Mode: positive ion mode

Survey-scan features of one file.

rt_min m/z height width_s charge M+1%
15.83 483.482 2.9e1 3 - -
15.83 101.009 2.8e1 4 - -
15.84 674.655 7.6e1 5 - -
15.84 525.519 6.0e1 4 - -
15.84 695.725 3.2e1 7 - -
15.84 557.483 2.8e1 3 - -
15.85 532.484 8.1e1 12 - -
15.85 621.622 7.7e1 5 - -
15.85 140.996 6.7e1 7 - -
15.85 535.485 5.3e1 8 - -
15.85 696.630 3.5e1 5 - -
15.85 100.015 3.4e1 7 - -
15.85 690.689 6.2e1 2 - -
15.85 599.504 3.3e1 5 - -
15.86 626.622 7.5e1 5 - -
15.86 670.658 4.7e1 6 - -
15.87 186.982 8.4e1 3 - -
15.87 698.641 3.6e1 4 - -
15.88 666.676 7.9e1 6 - -
15.88 619.604 7.5e1 6 - -
15.89 399.312 2.8e1 5 - -
15.90 143.966 8.2e1 8 - -
15.90 112.522 6.6e1 5 - -
15.90 549.510 6.1e1 5 - -
15.90 497.474 3.9e1 4 - -
15.90 102.093 1.9e1 3 - -
15.91 586.548 8.6e1 6 - -
15.91 635.635 7.7e1 5 - -
15.91 672.646 8.4e1 5 - -
15.91 466.430 2.9e1 4 - -
15.92 654.625 6.5e1 5 - -
15.92 103.963 3.2e1 3 - -
15.93 140.999 5.9e1 9 - -
15.94 649.667 5.8e1 5 - -
15.94 500.518 4.1e1 5 - -
15.96 484.482 6.3e1 5 - -
15.96 408.361 1.7e1 6 - -
15.96 718.720 5.0e1 7 - -
15.96 500.526 4.9e1 7 - -
15.97 744.722 4.2e1 5 - -
15.97 761.648 1.3e1 5 - -
15.98 139.987 6.3e1 4 - -
15.99 683.650 2.9e1 4 - -
16.00 539.525 7.1e1 3 - -
16.00 482.467 6.8e1 4 - -
16.00 537.518 6.3e1 6 - -
16.01 569.598 7.1e1 6 - -
16.01 572.510 6.7e1 5 - -
16.02 663.648 5.1e1 3 - -
16.03 146.989 5.4e1 6 - -
16.04 498.506 8.4e1 6 - -
16.04 142.996 2.7e1 4 - -
16.05 506.478 7.2e1 9 - -
16.05 113.018 4.2e1 4 - -
16.06 676.668 8.8e1 8 - -
16.06 555.572 8.7e1 4 - -
16.06 589.536 6.1e1 5 - -
16.06 158.964 4.6e1 5 - -
16.07 496.489 8.0e1 3 - -
16.07 480.455 4.4e1 8 - -
16.07 112.535 2.1e1 4 - -
16.07 612.543 6.3e1 3 - -
16.07 143.962 6.1e1 7 - -
16.07 509.475 3.8e1 5 - -
16.07 497.453 2.4e1 3 - -
16.08 555.558 7.5e1 7 - -
16.08 666.683 7.1e1 4 - -
16.08 186.983 6.6e1 7 - -
16.09 671.629 2.3e1 6 - -
16.10 498.489 8.3e1 5 - -
16.10 575.513 5.7e1 6 - -
16.10 634.874 1.7e1 5 - -
16.11 732.720 3.4e1 5 - -
16.11 705.723 3.1e1 5 - -
16.11 515.356 1.8e1 5 - -
16.11 665.751 1.6e1 4 - -
16.12 494.469 6.7e1 9 - -
16.12 679.684 5.2e1 3 - -
16.12 527.558 3.5e1 3 - -
16.12 627.559 3.1e1 5 - -
16.13 496.494 8.7e1 11 - -
16.13 146.979 4.9e1 8 - -
16.13 113.011 2.7e1 6 - -
16.13 520.493 8.6e1 6 - -
16.13 112.520 4.4e1 7 - -
16.14 587.517 4.3e1 3 - -
16.15 673.634 4.1e1 9 - -
16.15 498.905 3.1e1 5 - -
16.16 146.985 6.3e1 5 - -
16.16 338.346 4.2e1 5 - -
16.17 628.579 6.3e1 6 - -
16.17 693.714 4.6e1 6 - -
16.18 129.989 2.3e1 4 - -
16.18 581.568 8.1e1 4 - -
16.19 579.561 7.6e1 4 - -
16.19 265.967 5.0e1 3 - -
16.20 557.556 3.0e1 5 - -
16.21 586.521 6.8e1 4 - -
16.21 111.522 5.7e1 8 - -
16.21 113.020 3.1e1 6 - -
16.23 589.550 6.7e1 7 - -
16.23 525.530 6.6e1 5 - -
16.23 407.325 2.5e1 5 - -
16.24 674.662 7.6e1 4 - -
16.24 603.553 6.3e1 5 - -
16.24 484.489 5.3e1 6 - -
16.24 406.333 8.7e1 4 - -
16.24 561.511 6.6e1 3 - -
16.25 700.704 4.6e1 4 - -
16.25 490.434 2.8e1 5 - -
16.25 478.438 2.7e1 4 - -
16.26 535.504 5.9e1 4 - -
16.27 651.652 6.5e1 9 - -
16.27 509.484 4.6e1 6 - -
16.27 670.595 3.7e1 6 - -
16.27 129.993 2.7e1 9 - -
16.27 755.599 1.6e1 6 - -
16.29 336.328 3.3e1 4 - -
16.29 112.519 2.2e1 4 - -
16.29 512.513 8.7e1 5 - -
16.29 146.985 5.7e1 9 - -
16.29 102.083 3.0e1 5 - -
16.30 486.518 3.3e1 6 - -
16.30 724.688 3.0e1 4 - -
16.32 565.536 8.0e1 4 - -
16.32 583.583 7.3e1 3 - -
16.32 480.452 4.0e1 6 - -
16.32 100.511 3.7e1 8 - -
16.32 111.526 3.4e1 4 - -
16.32 103.959 2.5e1 3 - -
16.33 482.483 6.2e1 4 - -
16.34 158.969 6.2e1 9 - -
16.34 533.489 5.0e1 4 - -
16.35 111.519 3.1e1 4 - -
16.35 657.613 2.5e1 4 - -
16.35 589.552 6.3e1 4 - -
16.35 681.708 3.8e1 4 - -
16.37 507.474 3.4e1 4 - -
16.38 619.594 8.3e1 11 - -
16.38 182.979 5.9e1 6 - -
16.38 684.624 4.6e1 3 - -
16.38 470.455 3.6e1 10 - -
16.39 688.697 6.7e1 3 - -
16.39 702.690 5.8e1 9 - -
16.39 170.098 2.8e1 4 - -
16.40 683.599 2.0e1 4 - -
16.40 652.659 8.1e1 8 - -
16.40 575.512 6.6e1 5 - -
16.40 504.444 4.0e1 5 - -
16.40 265.950 3.6e1 3 - -
16.40 503.426 1.7e1 4 - -
16.40 494.822 1.7e1 7 - -
16.41 595.594 8.3e1 4 - -
16.41 686.635 5.4e1 6 - -
16.42 546.505 8.8e1 4 - -
16.42 663.661 6.1e1 6 - -
16.42 146.981 5.7e1 4 - -
16.42 141.956 5.7e1 4 - -
16.43 593.577 8.8e1 5 - -
16.43 600.549 7.7e1 5 - -
16.43 583.580 6.0e1 5 - -
16.43 115.087 4.5e1 4 - -
16.43 102.082 3.6e1 10 - -
16.43 478.432 3.0e1 4 - -
16.44 574.517 7.5e1 5 - -
16.44 103.964 2.5e1 4 - -
16.45 577.541 8.1e1 7 - -
16.45 523.505 5.1e1 4 - -
16.45 529.437 2.2e1 4 - -
16.46 406.333 8.1e1 2 - -
16.46 430.906 7.4e1 4 - -
16.46 511.500 4.3e1 4 - -
16.46 677.649 3.1e1 6 - -
16.46 710.699 3.0e1 5 - -
16.46 513.503 2.6e1 5 - -
16.47 645.618 4.9e1 7 - -
16.47 129.987 2.8e1 8 - -
16.48 586.523 8.1e1 4 - -
16.48 575.422 3.1e1 4 - -
16.48 111.520 2.7e1 4 - -
16.48 571.455 2.1e1 6 - -
16.49 686.653 7.3e1 7 - -
16.49 628.566 5.8e1 7 - -
16.49 486.472 2.3e1 5 - -
16.50 734.774 5.8e1 3 - -
16.51 674.651 8.1e1 7 - -
16.51 498.500 6.1e1 6 - -
16.51 575.536 5.7e1 3 - -
16.51 533.490 3.6e1 4 - -
16.51 476.446 2.1e1 5 - -
16.51 577.548 7.5e1 6 - -
16.52 146.985 6.7e1 14 - -
16.52 537.937 2.1e1 6 - -
16.53 661.482 4.4e1 4 - -
16.54 649.628 7.4e1 7 - -
16.54 549.513 6.3e1 4 - -
16.54 521.468 4.6e1 3 - -
16.55 385.283 1.9e1 5 - -
16.56 399.297 4.6e1 4 - -
16.57 690.682 7.5e1 5 - -
